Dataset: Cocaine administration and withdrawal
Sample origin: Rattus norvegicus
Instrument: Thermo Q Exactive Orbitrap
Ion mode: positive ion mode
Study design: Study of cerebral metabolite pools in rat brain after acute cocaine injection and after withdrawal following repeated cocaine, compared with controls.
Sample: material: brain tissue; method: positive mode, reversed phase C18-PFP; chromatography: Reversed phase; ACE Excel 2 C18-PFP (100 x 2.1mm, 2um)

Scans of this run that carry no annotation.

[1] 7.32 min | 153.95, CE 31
strong (>30%): 135.96 135.09
medium (5-30%): 109.14 95.15 107.08 125.05 93.19
weak (<5%): 121.07 126.09 137.14 108.10 97.10 111.23 110.29 71.20 81.21 112.16

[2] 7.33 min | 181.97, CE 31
strong (>30%): 134.13 133.11 135.12 163.95
medium (5-30%): 163.23 154.09 136.22
weak (<5%): 161.98 153.11 164.99 160.96 140.21 105.05 123.14 149.10 138.17 139.27

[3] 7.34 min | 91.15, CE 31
strong (>30%): 73.09
weak (<5%): 63.14

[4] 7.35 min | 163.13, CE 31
strong (>30%): 107.08 145.95
medium (5-30%): 89.09 145.07 117.07 131.97 147.15 134.03 135.02 119.08 131.05 144.18 101.10 136.00 105.18
weak (<5%): 127.06 116.22 118.01 103.09 121.17 149.07 91.04

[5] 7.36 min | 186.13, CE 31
strong (>30%): 170.02 169.12 167.06 110.07
medium (5-30%): 168.26 143.09 120.09 104.13 139.10 95.06 123.12 157.12 77.01 151.06 140.10
weak (<5%): 111.20 126.15 158.13 141.09 138.17 149.24 142.35

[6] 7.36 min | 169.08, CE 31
strong (>30%): 151.09 141.14
medium (5-30%): 123.12 150.21 109.13 107.16 140.00 152.16
weak (<5%): 126.20 125.03 122.18 124.14 95.12

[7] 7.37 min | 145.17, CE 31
strong (>30%): 127.03 85.13
medium (5-30%): 99.10 86.19
weak (<5%): 103.10 102.08 98.20 126.03 128.12 117.05

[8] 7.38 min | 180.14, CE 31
strong (>30%): 134.14 163.16 133.09 162.07
medium (5-30%): 150.97 135.10 152.16 161.08 132.08
weak (<5%): 105.12 153.14 145.07 138.13 137.17 144.21 136.09 180.09 121.19 123.16 165.24 109.16 139.17

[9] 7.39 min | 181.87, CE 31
strong (>30%): 134.14 133.17 135.13 163.98
medium (5-30%): 163.22 154.10 136.12
weak (<5%): 153.12 162.04 165.12 149.05 160.99 139.22 140.13 125.19 138.16 111.19 114.14 123.04 105.00

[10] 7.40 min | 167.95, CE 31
strong (>30%): 150.09 149.07 121.15 139.26
medium (5-30%): 140.20 151.18 123.23 122.19 125.19 107.17 126.16 124.09 109.10
weak (<5%): 131.22 136.03 105.05 120.26 138.58 97.34 141.17 98.37 111.17

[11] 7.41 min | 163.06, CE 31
strong (>30%): 107.15
medium (5-30%): 89.16 145.03 116.96 145.95 131.99 143.96 134.00 135.07 119.01 147.09 101.24
weak (<5%): 131.12 118.03 121.20 105.17 127.08 100.61 136.06 103.18 120.08 129.99

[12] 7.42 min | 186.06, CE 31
strong (>30%): 170.03 167.09 110.11 169.07 168.22
medium (5-30%): 142.92 104.13 120.07 157.23 139.07 77.12 95.01 140.12 123.15 151.08
weak (<5%): 111.14 126.15 138.10 149.17 158.16 100.02 153.12

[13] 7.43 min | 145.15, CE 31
strong (>30%): 85.14 127.02
medium (5-30%): 99.08 86.16
weak (<5%): 103.17 98.29 101.99

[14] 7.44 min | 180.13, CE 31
strong (>30%): 163.06 134.12 133.10 162.00
medium (5-30%): 152.08 150.98 135.17 161.08 132.15 145.05
weak (<5%): 105.17 153.11 146.93 137.18 123.14 138.16 136.33 148.02 165.01 144.31 148.96 107.20

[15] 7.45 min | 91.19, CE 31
strong (>30%): 73.05
weak (<5%): 75.07 63.26 59.12

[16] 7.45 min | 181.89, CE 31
strong (>30%): 134.14 133.17 135.12
medium (5-30%): 164.12 163.30 154.09 136.10
weak (<5%): 149.08 162.10 153.09 140.19 138.25 165.05 123.18 160.99 139.03

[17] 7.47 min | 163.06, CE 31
strong (>30%): 107.05
medium (5-30%): 89.08 145.08 131.96 117.08 133.99 145.97 144.07 101.03 131.04 134.99 119.07
weak (<5%): 147.05 118.02 127.00 121.13 129.96 116.07 105.12 149.05 103.12 133.05

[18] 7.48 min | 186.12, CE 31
strong (>30%): 170.11 169.09 167.10 110.10 168.16
medium (5-30%): 142.93 120.09 157.11 95.14 139.20 123.18 104.11 77.12 151.23 111.16 149.08 140.10
weak (<5%): 158.17 126.14 100.20 153.17 141.10

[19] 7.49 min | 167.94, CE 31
strong (>30%): 149.99 149.08 121.13 151.03
medium (5-30%): 140.09 139.08 122.15 125.19 123.10 107.06 109.16 124.21
weak (<5%): 126.19 135.11 136.08 111.17 141.22 105.05 108.21 131.22 137.13 97.11

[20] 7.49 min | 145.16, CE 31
strong (>30%): 85.12 127.05
medium (5-30%): 99.11 86.13 103.11
weak (<5%): 102.07 128.14 98.06

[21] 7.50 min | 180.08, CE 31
strong (>30%): 163.05 134.15 133.14 162.08 152.08 150.95
medium (5-30%): 135.13 161.20 132.31 147.02 138.16
weak (<5%): 105.18 145.13 153.08 148.04 123.00 137.13 165.22 109.18 120.28 136.10 144.36
